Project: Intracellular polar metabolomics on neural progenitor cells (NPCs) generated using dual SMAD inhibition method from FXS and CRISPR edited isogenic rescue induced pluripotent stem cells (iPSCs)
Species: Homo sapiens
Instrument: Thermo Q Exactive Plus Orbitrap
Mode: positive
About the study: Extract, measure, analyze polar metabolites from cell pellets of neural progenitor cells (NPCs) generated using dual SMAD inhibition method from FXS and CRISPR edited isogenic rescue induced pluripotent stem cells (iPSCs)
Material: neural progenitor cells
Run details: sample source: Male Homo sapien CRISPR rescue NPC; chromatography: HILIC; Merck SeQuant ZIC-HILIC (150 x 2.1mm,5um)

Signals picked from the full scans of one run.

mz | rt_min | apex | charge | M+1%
198.079 | 5.93 | 3.4e5 | - | -
710.274 | 5.93 | 2.9e5 | - | -
201.123 | 5.93 | 2.7e5 | - | -
126.066 | 5.93 | 2.7e5 | - | -
255.101 | 5.93 | 1.8e5 | - | -
136.021 | 5.93 | 1.3e5 | - | -
184.060 | 5.93 | 1.1e5 | - | -
212.084 | 5.93 | 9.3e4 | - | -
223.108 | 5.93 | 8.5e4 | - | -
299.043 | 5.95 | 3.5e5 | - | -
143.081 | 5.95 | 2.9e5 | - | -
759.266 | 5.95 | 2.2e5 | - | -
148.060 | 5.95 | 1.3e5 | - | -
106.051 | 5.95 | 9.5e4 | - | -
359.239 | 5.95 | 8.9e4 | - | -
205.082 | 5.95 | 7.4e4 | - | -
114.128 | 5.95 | 7.4e4 | - | -
482.191 | 5.97 | 6.1e5 | 1 | 16
472.176 | 5.97 | 3.3e5 | - | -
601.334 | 5.97 | 2.8e5 | 1 | 39
521.169 | 5.97 | 1.8e5 | - | -
171.076 | 5.97 | 1.2e5 | - | -
211.069 | 5.97 | 8.9e4 | - | -
354.078 | 5.97 | 7.0e4 | - | -
139.050 | 6.00 | 6.1e5 | - | -
283.069 | 6.00 | 3.7e5 | - | -
172.116 | 6.00 | 3.0e5 | - | -
173.128 | 6.00 | 2.2e5 | - | -
220.118 | 6.00 | 1.8e5 | - | -
258.108 | 6.00 | 1.4e5 | - | -
140.071 | 6.00 | 1.2e5 | - | -
134.118 | 6.00 | 1.2e5 | - | -
497.235 | 6.00 | 7.4e4 | - | -
73.077 | 6.02 | 3.9e5 | - | -
504.173 | 6.02 | 3.7e5 | - | -
185.092 | 6.02 | 1.6e5 | - | -
168.113 | 6.02 | 1.6e5 | - | -
101.071 | 6.02 | 1.4e5 | - | -
167.118 | 6.02 | 1.4e5 | - | -
124.076 | 6.02 | 1.4e5 | - | -
